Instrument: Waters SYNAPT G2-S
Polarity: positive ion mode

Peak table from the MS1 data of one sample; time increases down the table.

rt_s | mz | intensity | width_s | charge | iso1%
798 | 342.860 | 1.6e3 | 17 | - | -
798 | 782.733 | 1.6e3 | 12 | - | -
798 | 384.846 | 1.4e3 | 20 | - | -
798 | 264.844 | 1.3e3 | 12 | - | -
798 | 206.886 | 1.2e3 | 28 | - | -
798 | 562.797 | 1.2e3 | 25 | - | -
798 | 276.873 | 1.1e3 | 17 | - | -
798 | 112.896 | 1.1e3 | 112 | - | -
798 | 426.822 | 1.1e3 | 17 | - | -
798 | 672.769 | 1.0e3 | 12 | - | -
798 | 396.873 | 9.1e2 | 17 | - | -
798 | 824.718 | 8.4e2 | 12 | - | -
798 | 468.806 | 8.3e2 | 17 | - | -
798 | 768.754 | 8.3e2 | 12 | - | -
798 | 177.114 | 7.7e2 | 25 | - | -
798 | 250.868 | 6.8e2 | 65 | - | -
798 | 114.894 | 6.7e2 | 81 | - | -
798 | 742.753 | 5.4e2 | 20 | - | -
798 | 756.727 | 4.6e2 | 28 | - | -
806 | 133.064 | 1.2e3 | 21 | - | -
811 | 213.889 | 1.7e3 | 16 | - | -
811 | 197.917 | 1.5e3 | 13 | - | -
811 | 225.911 | 1.3e3 | 20 | - | -
811 | 127.957 | 8.3e2 | 13 | - | -
811 | 138.963 | 8.0e2 | 16 | - | -
811 | 110.978 | 3.4e2 | 36 | - | -
815 | 115.980 | 9.0e2 | 24 | - | -
815 | 231.896 | 4.1e2 | 41 | - | -
819 | 139.964 | 6.8e2 | 36 | - | -
819 | 127.979 | 5.5e2 | 36 | - | -
819 | 146.952 | 5.0e2 | 20 | - | -
819 | 347.815 | 3.3e2 | 36 | - | -
819 | 202.895 | 3.0e2 | 15 | - | -
819 | 137.947 | 2.7e2 | 39 | - | -
819 | 155.957 | 2.3e2 | 44 | - | -
823 | 201.887 | 1.7e3 | 39 | - | -
823 | 247.892 | 1.6e3 | 36 | - | -
823 | 111.969 | 1.5e3 | 36 | - | -
823 | 279.865 | 1.4e3 | 39 | 1 | 29
823 | 258.887 | 9.5e2 | 41 | - | -
823 | 149.955 | 9.1e2 | 28 | - | -
823 | 217.860 | 9.1e2 | 41 | - | -
823 | 102.013 | 7.1e2 | 23 | - | -
823 | 136.463 | 7.0e2 | 32 | - | -
823 | 100.932 | 6.9e2 | 52 | - | -
823 | 114.959 | 4.6e2 | 20 | - | -
823 | 297.874 | 3.5e2 | 23 | - | -
826 | 145.930 | 1.3e3 | 43 | - | -
826 | 218.867 | 1.3e3 | 31 | - | -
826 | 246.862 | 1.0e3 | 39 | - | -
826 | 392.815 | 9.5e2 | 28 | - | -
826 | 172.862 | 9.3e2 | 28 | - | -
826 | 367.827 | 6.8e2 | 39 | - | -
826 | 196.410 | 6.5e2 | 32 | - | -
826 | 186.956 | 5.8e2 | 39 | - | -
826 | 185.893 | 5.7e2 | 32 | - | -
826 | 124.977 | 5.1e2 | 43 | - | -
826 | 104.959 | 4.6e2 | 20 | - | -
826 | 261.907 | 4.4e2 | 24 | - | -
826 | 174.878 | 4.0e2 | 39 | - | -
826 | 173.931 | 3.9e2 | 39 | - | -
826 | 173.869 | 3.6e2 | 20 | - | -
826 | 206.949 | 3.5e2 | 47 | - | -
826 | 323.830 | 3.4e2 | 43 | - | -
826 | 110.961 | 3.3e2 | 35 | - | -
826 | 183.959 | 3.2e2 | 28 | - | -
826 | 295.836 | 3.1e2 | 43 | - | -
826 | 408.851 | 3.0e2 | 55 | - | -
826 | 221.912 | 2.8e2 | 31 | - | -
826 | 185.884 | 2.7e2 | 51 | - | -
826 | 363.791 | 2.6e2 | 31 | - | -
826 | 445.804 | 2.5e2 | 59 | - | -
826 | 245.868 | 2.4e2 | 15 | - | -
826 | 156.994 | 2.4e2 | 52 | - | -
826 | 308.861 | 2.4e2 | 59 | - | -
826 | 119.089 | 2.1e2 | 51 | - | -
826 | 302.887 | 1.8e2 | 39 | - | -
831 | 275.888 | 1.8e3 | 36 | - | -
831 | 303.884 | 1.5e3 | 39 | - | -
831 | 411.756 | 1.4e3 | 28 | 1 | 30
831 | 135.993 | 1.3e3 | 28 | - | -
831 | 124.956 | 1.2e3 | 47 | - | -
831 | 453.784 | 7.9e2 | 28 | - | -
831 | 177.902 | 6.8e2 | 35 | - | -
831 | 150.915 | 6.3e2 | 28 | - | -
831 | 188.938 | 5.5e2 | 47 | - | -
831 | 233.877 | 3.8e2 | 13 | - | -
831 | 260.887 | 3.7e2 | 28 | - | -
831 | 185.928 | 3.7e2 | 47 | - | -
831 | 131.964 | 3.5e2 | 55 | - | -
831 | 193.947 | 3.2e2 | 31 | - | -
831 | 301.888 | 2.0e2 | 62 | - | -
831 | 129.955 | 1.9e2 | 47 | - | -
834 | 234.862 | 1.3e3 | 35 | - | -
834 | 197.909 | 1.0e3 | 47 | - | -
834 | 219.898 | 8.4e2 | 47 | - | -
834 | 222.959 | 7.6e2 | 67 | - | -
834 | 290.859 | 5.6e2 | 52 | - | -
834 | 396.791 | 5.0e2 | 47 | - | -
834 | 293.853 | 4.9e2 | 31 | - | -
834 | 160.964 | 4.6e2 | 47 | - | -
834 | 322.889 | 4.3e2 | 52 | - | -
834 | 180.424 | 4.0e2 | 20 | - | -
834 | 168.918 | 4.0e2 | 44 | - | -
834 | 128.972 | 3.8e2 | 39 | - | -
834 | 210.407 | 3.8e2 | 35 | - | -
834 | 412.767 | 3.2e2 | 28 | - | -
834 | 210.927 | 3.0e2 | 28 | - | -
834 | 379.786 | 2.7e2 | 28 | - | -
834 | 175.920 | 2.6e2 | 36 | - | -
834 | 326.867 | 2.2e2 | 55 | - | -
834 | 169.914 | 2.2e2 | 23 | - | -
834 | 173.961 | 2.1e2 | 31 | - | -
834 | 367.835 | 2.1e2 | 51 | - | -
839 | 101.940 | 1.4e3 | 47 | - | -
839 | 193.930 | 5.9e2 | 39 | - | -
839 | 224.908 | 5.1e2 | 28 | - | -
839 | 251.905 | 3.9e2 | 20 | - | -
839 | 166.933 | 3.5e2 | 31 | - | -
839 | 207.933 | 3.4e2 | 31 | - | -
839 | 178.908 | 3.3e2 | 44 | - | -
839 | 216.935 | 3.0e2 | 28 | - | -
839 | 278.341 | 2.9e2 | 28 | - | -
839 | 234.944 | 2.8e2 | 31 | - | -
839 | 277.889 | 2.8e2 | 39 | - | -
839 | 190.873 | 1.7e2 | 36 | - | -
842 | 269.915 | 8.5e2 | 23 | - | -
842 | 210.941 | 4.0e2 | 32 | - | -
842 | 131.962 | 2.9e2 | 23 | - | -
842 | 182.934 | 2.7e2 | 36 | - | -
842 | 155.962 | 2.7e2 | 44 | - | -
842 | 311.835 | 2.6e2 | 47 | - | -
842 | 177.967 | 2.5e2 | 62 | - | -
842 | 252.903 | 2.2e2 | 20 | - | -
842 | 471.792 | 2.1e2 | 48 | - | -
842 | 288.923 | 2.1e2 | 31 | - | -
842 | 235.875 | 2.1e2 | 36 | - | -
842 | 311.938 | 1.8e2 | 28 | - | -
847 | 135.945 | 3.3e2 | 36 | - | -
847 | 205.914 | 2.2e2 | 28 | - | -
850 | 276.885 | 9.9e2 | 47 | - | -
850 | 160.966 | 2.5e2 | 23 | - | -
850 | 248.906 | 2.4e2 | 39 | - | -
854 | 219.929 | 7.7e2 | 55 | - | -
854 | 149.961 | 2.8e2 | 36 | - | -
854 | 174.940 | 2.7e2 | 28 | - | -
859 | 192.932 | 4.6e2 | 43 | - | -
859 | 211.929 | 3.6e2 | 62 | - | -
859 | 263.901 | 2.4e2 | 52 | - | -
859 | 338.864 | 1.5e2 | 28 | - | -
862 | 207.942 | 2.0e2 | 39 | - | -
867 | 168.926 | 3.2e2 | 31 | - | -
867 | 234.940 | 2.8e2 | 34 | - | -
870 | 138.967 | 3.3e2 | 40 | - | -
870 | 228.893 | 1.3e2 | 39 | - | -
870 | 301.849 | 1.1e2 | 32 | - | -
875 | 170.979 | 2.0e2 | 16 | - | -
878 | 152.070 | 1.3e2 | 19 | - | -
